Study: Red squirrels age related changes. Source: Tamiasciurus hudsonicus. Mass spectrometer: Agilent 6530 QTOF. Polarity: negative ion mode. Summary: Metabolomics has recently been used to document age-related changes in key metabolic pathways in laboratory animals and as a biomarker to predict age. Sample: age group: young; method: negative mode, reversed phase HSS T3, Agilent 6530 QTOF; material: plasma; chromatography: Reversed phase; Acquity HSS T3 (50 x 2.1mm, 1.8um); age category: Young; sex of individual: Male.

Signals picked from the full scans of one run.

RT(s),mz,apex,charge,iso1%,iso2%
399,201.032,2.6e3,-,-,-
399,331.118,1.9e3,-,-,-
400,59.015,7.6e3,-,-,-
400,225.011,2.6e3,-,-,-
400,511.198,2.0e3,1,29,-
400,234.047,2.1e3,1,22,-
404,241.077,3.2e3,-,-,-
404,413.122,3.0e3,1,32,-
405,381.112,3.9e3,1,28,35
405,283.131,5.3e3,-,-,-
406,241.081,3.2e3,-,-,-
407,307.175,2.3e3,-,-,-
409,257.819,2.3e3,-,-,-
411,273.092,3.5e3,-,-,-
411,259.027,2.1e3,-,-,-
412,261.134,2.0e3,-,-,-
412,141.065,1.9e3,-,-,-
413,192.066,9.8e3,1,14,-
413,289.164,2.9e3,1,18,-
418,207.836,1.9e3,-,-,-
419,172.097,1.2e4,1,12,-
419,205.839,2.0e3,-,-,-
421,215.033,2.3e3,-,-,-
422,197.023,2.4e3,-,-,-
423,163.040,1.4e4,1,9,-
423,301.079,2.5e3,1,20,-
424,289.165,2.7e3,-,-,-
424,207.011,2.8e3,-,-,-
425,182.082,8.1e3,1,13,-
425,337.091,2.1e3,-,-,-
430,423.203,2.7e3,1,29,-
431,143.071,6.3e3,1,13,-
431,413.172,3.1e3,-,-,-
434,233.043,1.1e4,1,13,-
434,206.082,4.2e3,-,-,-
434,353.101,3.5e3,-,-,-
434,535.183,2.8e3,1,30,-
434,121.065,2.6e3,-,-,-
434,331.118,7.4e3,1,21,-
434,223.014,4.8e3,1,10,35
435,201.029,3.5e3,-,-,-
436,241.107,7.9e3,1,16,-
439,217.108,3.7e3,1,17,-
439,208.073,2.7e3,-,-,-
440,240.085,6.1e3,-,-,-
440,130.087,2.7e3,-,-,-
440,230.057,2.6e3,1,14,43
441,278.106,2.3e3,-,-,-
442,207.049,2.3e3,-,-,-
444,245.139,6.6e3,-,-,-
449,215.091,2.9e3,-,-,-
450,207.051,2.5e3,-,-,-
451,301.082,2.8e3,-,-,-
451,174.956,5.8e3,-,-,-
453,413.122,6.3e3,1,20,-
453,289.164,2.1e3,-,-,-
453,403.094,2.7e3,-,-,-
454,272.054,2.1e3,-,-,-
454,145.087,2.7e3,-,-,-
455,241.108,3.8e3,-,-,-
456,184.097,7.6e3,1,10,-
457,609.221,2.3e3,-,-,-
457,199.097,5.9e3,1,14,-
458,225.112,3.0e3,1,16,-
458,529.267,2.3e3,1,33,-
459,165.033,7.3e3,-,-,-
459,379.161,2.7e3,1,20,-
460,207.050,2.5e3,-,-,-
460,245.094,5.5e3,1,16,-
460,239.090,4.1e3,-,-,-
463,413.173,3.8e3,1,24,45
463,423.202,2.7e3,1,29,-
464,255.090,2.7e3,-,-,-
465,421.137,4.5e3,1,26,-
465,615.138,3.6e3,1,28,-
465,375.134,3.1e3,1,24,28
465,411.107,2.4e3,1,31,-
468,144.045,2.0e3,-,-,-
468,145.042,7.5e3,1,12,-
469,248.988,4.3e3,1,12,-
469,205.839,2.6e3,-,-,-
470,211.064,3.7e3,-,-,-
471,281.106,2.5e3,-,-,-
472,469.114,4.4e3,1,28,-
472,274.069,3.9e3,-,-,-
473,215.092,6.5e3,1,14,-
474,172.097,8.7e3,1,9,-
475,245.139,4.2e3,1,18,-
476,273.007,7.7e3,1,15,-
479,257.819,2.5e3,-,-,-
479,207.052,2.1e3,-,-,-
479,353.040,2.1e3,1,28,36
480,207.836,2.5e3,-,-,-
480,363.069,5.1e3,-,-,-
481,255.822,2.6e3,-,-,-
482,165.054,3.1e3,-,-,-
482,207.055,2.2e3,-,-,-
483,301.079,2.9e3,-,-,-
483,343.140,2.1e3,-,-,-
484,197.022,2.1e3,-,-,-
485,196.024,3.2e3,-,-,-
485,313.081,4.5e3,-,-,-
486,387.166,2.6e3,1,21,-
486,253.075,2.8e3,-,-,-
487,289.165,2.3e3,1,20,-
490,163.040,3.6e3,-,-,-
491,140.986,3.3e3,-,-,-
492,203.128,7.0e3,1,14,-
493,241.108,2.2e3,1,16,-
495,273.007,3.4e3,1,14,-
496,439.105,2.0e3,-,-,-
500,221.999,2.0e3,-,-,-
501,201.022,4.2e3,1,13,-
501,205.012,2.3e3,-,-,-
501,245.138,2.3e3,-,-,-
502,297.038,9.2e3,1,17,-
503,202.109,6.8e3,-,-,-
503,201.112,4.0e3,-,-,-
503,194.983,3.0e3,-,-,-
505,257.013,6.4e3,1,21,13
506,535.183,9.7e3,1,33,7
507,195.063,5.7e3,1,11,-
507,307.139,3.7e3,-,-,-
507,145.086,1.0e4,-,-,-
509,289.164,2.1e3,1,20,-
509,229.016,2.1e3,-,-,-
510,219.123,4.0e3,1,15,-
510,157.086,2.4e3,-,-,-
511,529.265,4.2e3,1,33,12
511,291.181,3.9e3,1,16,-
511,415.160,1.9e3,-,-,-
511,171.066,1.9e3,-,-,-
512,201.113,5.2e3,-,-,-
512,175.024,3.9e3,-,-,-
512,197.022,1.9e3,-,-,-
514,207.051,2.3e3,-,-,-
516,403.094,1.0e4,1,23,38
516,481.109,4.2e3,-,-,-
517,414.125,8.6e3,1,22,-
517,475.092,4.7e3,-,-,-
517,781.223,4.2e3,-,-,-
517,244.119,2.2e3,-,-,-
517,820.140,2.0e3,-,-,-
518,505.976,1.4e4,-,-,-
518,816.141,1.2e4,1,45,-
518,509.970,4.6e3,1,26,-
518,508.976,3.1e3,-,-,-
518,240.147,1.9e3,-,-,-
519,443.105,2.6e3,-,-,-
519,408.130,2.1e3,-,-,-
519,818.140,8.3e3,-,-,-
519,693.616,6.0e3,-,-,-
519,391.140,4.9e3,1,25,-
519,221.133,4.1e3,1,16,-
520,239.144,8.9e3,-,-,-
520,143.086,5.3e3,-,-,-
521,819.142,3.7e3,-,-,-
521,506.979,3.6e3,-,-,-
521,775.227,3.1e3,1,49,-
521,435.163,2.0e3,-,-,-
521,507.974,1.4e4,-,-,-
521,175.097,1.3e4,1,11,-
521,543.223,2.0e3,1,35,-
523,481.109,4.1e3,1,24,-
523,591.283,3.2e3,1,45,-
523,771.219,2.0e3,1,47,46
523,547.255,3.4e3,1,39,11
524,471.072,2.3e3,1,27,-
524,187.097,2.1e3,-,-,-
524,550.208,5.1e3,1,37,12
524,471.008,4.3e3,1,24,72
525,201.113,1.3e4,1,13,-
526,199.097,2.8e3,-,-,-
526,272.054,2.6e3,-,-,-
526,240.044,2.0e3,-,-,-
527,439.107,9.7e3,1,24,12
528,377.181,3.0e3,1,24,-
530,535.182,7.0e3,1,35,12
531,219.123,1.3e4,1,14,-
531,145.086,3.2e3,-,-,-
531,283.089,2.1e3,-,-,-
532,143.071,1.2e4,1,10,-
532,217.107,2.9e3,-,-,-
533,236.092,8.5e3,1,17,-
534,253.076,2.7e3,-,-,-
534,197.023,2.2e3,-,-,-
535,291.180,3.2e3,1,17,-
536,529.265,3.8e3,1,29,-
538,257.818,2.2e3,-,-,-
538,195.066,2.2e3,1,17,-
539,325.093,3.9e3,1,19,-
539,551.177,2.6e3,1,30,-
539,248.092,2.2e3,-,-,-
540,309.101,2.0e3,-,-,-
540,184.097,2.5e3,1,15,-
541,509.238,4.0e3,1,29,-
543,473.024,3.1e3,1,30,70
544,717.289,1.0e4,1,38,12
544,405.110,8.0e3,1,23,38
544,159.102,3.9e3,-,-,-
544,483.125,2.9e3,-,-,-
544,477.107,2.5e3,1,41,-
544,539.213,1.9e3,1,40,24
544,473.091,2.6e3,1,20,42
545,785.223,2.0e3,-,-,-
547,219.124,4.5e3,-,-,-
552,144.066,2.7e3,-,-,-
554,575.180,1.9e3,1,35,-
555,603.176,6.2e3,1,34,15
555,301.086,2.0e3,2,34,-
558,181.054,2.4e3,-,-,-
558,179.055,2.4e3,-,-,-
559,310.132,8.7e3,1,17,7
560,597.253,2.3e3,1,32,12
562,261.134,2.8e3,-,-,-
566,297.099,4.6e3,1,18,-
567,245.139,4.9e3,1,14,-
569,401.181,7.8e3,1,24,-
569,225.077,2.6e3,-,-,-
569,199.097,2.1e3,-,-,-
570,215.128,3.3e3,1,15,-
570,597.253,2.0e3,1,36,-
571,429.160,3.8e3,1,27,11
572,369.120,4.5e3,1,20,-
572,345.134,2.2e3,-,-,-
574,309.080,9.9e3,-,-,-
574,307.138,2.8e3,-,-,-
576,437.092,4.2e3,1,25,-
578,333.064,2.7e3,1,16,-
579,207.060,5.0e3,1,13,-
580,543.245,6.0e3,1,31,7
580,533.167,3.2e3,1,29,8
580,291.181,2.3e3,-,-,-
580,605.191,2.5e3,1,34,18
582,243.084,6.5e3,1,13,-
582,233.056,3.6e3,1,12,29
583,513.139,3.0e3,1,32,-
584,261.135,1.9e3,-,-,-
584,379.162,2.3e3,-,-,-
585,230.082,8.8e3,1,15,-
586,189.113,7.9e3,1,10,-
586,309.101,4.1e3,-,-,-
587,242.139,2.5e3,-,-,-
589,245.141,6.4e3,1,12,-
591,217.108,7.0e3,1,13,-
591,247.154,5.5e3,1,17,-
591,535.181,7.8e3,1,30,9
591,603.175,2.0e3,1,32,-
593,259.118,2.4e3,-,-,-
595,477.177,5.8e3,1,26,-
596,179.056,2.5e3,-,-,-
596,197.022,2.0e3,-,-,-
599,533.167,3.7e3,-,-,-
599,525.234,4.7e3,1,31,-
600,289.165,2.0e3,-,-,-
600,164.927,2.0e3,-,-,-
602,184.134,6.4e3,1,18,-
602,527.248,3.2e3,1,33,-
604,207.051,2.6e3,-,-,-
606,325.178,4.6e3,1,15,38
606,281.083,8.0e3,1,24,-
606,513.271,7.8e3,1,31,-
606,335.207,7.0e3,1,18,-
606,514.273,2.1e3,-,-,-
607,523.219,9.4e3,1,29,-
607,501.104,2.3e3,-,-,-
607,203.129,4.6e3,-,-,-
610,134.866,2.2e3,-,-,-
610,403.195,2.1e3,1,35,-
610,285.134,2.0e3,-,-,-
611,189.113,9.3e3,1,10,-
612,349.151,2.7e3,1,21,-
613,223.099,2.1e3,-,-,-
613,140.986,3.5e3,-,-,-
614,477.176,4.6e3,1,28,-
614,187.097,3.1e3,-,-,-
615,231.033,9.0e3,-,-,-
615,247.154,2.8e3,1,19,-
616,218.122,3.3e3,-,-,-
619,607.207,7.8e3,1,31,13
619,303.101,2.9e3,2,25,-
619,213.075,2.6e3,-,-,-
620,239.096,2.7e3,-,-,-
620,529.265,2.0e3,1,44,18
621,401.179,2.4e3,-,-,-
622,589.196,4.0e3,1,31,16
622,335.207,2.6e3,-,-,-
622,583.272,2.6e3,1,37,-
622,543.244,2.0e3,1,27,-
623,583.275,2.4e3,1,39,-
624,243.123,4.9e3,1,15,-
624,186.113,2.9e3,-,-,-
625,207.836,2.6e3,-,-,-
626,203.128,2.3e3,-,-,-
627,705.299,2.2e3,1,43,-
627,695.268,1.9e3,-,-,-
629,245.139,8.2e3,1,15,-
629,413.173,2.9e3,1,27,44
629,423.202,2.1e3,1,23,-
631,377.070,1.0e4,1,25,10
631,262.070,2.4e3,-,-,-
633,361.151,3.0e3,1,21,-
635,287.150,2.1e3,-,-,-
635,247.154,2.0e3,-,-,-
637,272.104,2.0e3,-,-,-
638,271.117,7.0e3,-,-,-
638,339.203,4.8e3,1,18,-
638,239.104,4.7e3,-,-,-
638,261.087,3.0e3,-,-,-
638,262.072,2.6e3,-,-,-
638,186.113,1.2e4,-,-,-
638,201.113,7.1e3,1,10,-
638,236.993,3.4e3,-,-,-
639,247.023,5.6e3,1,12,-
639,241.106,3.3e3,-,-,-
639,135.044,3.0e3,-,-,-
640,309.102,3.5e3,-,-,-
640,523.218,2.9e3,1,32,-
641,531.104,5.7e3,1,30,46
642,541.133,8.5e3,1,33,9
642,947.298,5.2e3,1,53,21
642,969.281,2.4e3,1,61,21
642,495.128,7.6e3,1,28,-
642,361.151,2.7e3,-,-,-
644,579.212,2.2e3,1,32,-
645,257.819,2.5e3,-,-,-
645,525.234,1.1e4,1,27,12
645,187.097,5.5e3,-,-,-
645,255.822,2.9e3,-,-,-
645,310.108,2.5e3,2,32,-
645,262.076,2.4e3,-,-,-
646,607.207,3.0e3,1,35,-
646,415.189,2.5e3,1,24,40
646,441.159,2.0e3,-,-,-
646,247.154,2.0e3,-,-,-
647,403.180,7.3e3,-,-,-
648,404.182,1.9e3,-,-,-
649,189.113,6.1e3,-,-,-
649,336.149,5.9e3,1,17,-
649,205.839,2.8e3,-,-,-
650,644.207,3.9e3,2,63,-
650,589.196,9.7e3,1,34,19
651,359.136,5.0e3,1,22,-
651,313.130,2.7e3,-,-,-
651,289.163,1.9e3,-,-,-
652,349.106,6.2e3,1,18,36
652,311.119,3.0e3,-,-,-
652,280.098,7.1e3,2,31,-
654,159.102,1.1e4,1,9,-
654,401.181,5.0e3,1,25,-
654,363.181,2.5e3,1,27,-
655,247.155,1.4e4,1,14,-
655,349.936,2.0e3,-,-,-
655,281.102,2.0e3,-,-,-
656,515.286,7.9e3,1,33,-
656,277.128,5.4e3,1,16,-
656,125.097,3.4e3,-,-,-
656,397.184,8.0e3,1,27,-
656,223.074,5.9e3,-,-,-
656,311.962,4.4e3,1,15,60
656,419.167,3.2e3,1,22,-
656,225.070,3.1e3,-,-,-
656,277.065,2.9e3,1,16,-
656,347.939,2.2e3,-,-,-
656,413.150,2.1e3,1,25,-
657,245.055,3.0e3,1,21,39
657,271.050,2.3e3,-,-,-
657,333.156,1.2e4,1,17,-
657,276.994,2.6e3,1,19,40
657,243.124,2.0e3,-,-,-
658,563.213,2.1e3,1,32,25
660,281.105,2.5e3,-,-,-
660,387.199,2.2e3,-,-,-
661,561.202,6.0e3,1,36,-
661,513.235,4.6e3,1,33,-
661,201.113,4.1e3,-,-,-
661,285.037,2.3e3,-,-,-
661,311.900,3.5e3,-,-,-
662,217.048,9.7e3,1,13,-
662,309.902,3.9e3,-,-,-
662,279.019,3.6e3,1,15,-
662,197.022,2.1e3,-,-,-
662,215.033,2.0e3,-,-,-
662,473.239,1.9e3,1,34,-
663,321.113,2.5e3,-,-,-
665,247.154,5.6e3,-,-,-
665,591.211,1.9e3,-,-,-
665,231.124,3.4e3,1,18,-
666,231.123,3.5e3,-,-,-
667,309.104,4.4e3,1,19,-
667,267.120,2.1e3,1,22,-
668,485.167,4.2e3,1,35,9
668,527.250,3.0e3,1,38,13
669,179.055,2.2e3,-,-,-
671,262.074,2.0e3,-,-,-
673,261.086,2.5e3,-,-,-
673,413.166,1.1e4,-,-,-
673,271.117,5.7e3,1,15,-
673,427.158,2.2e3,-,-,-
674,207.052,2.0e3,-,-,-
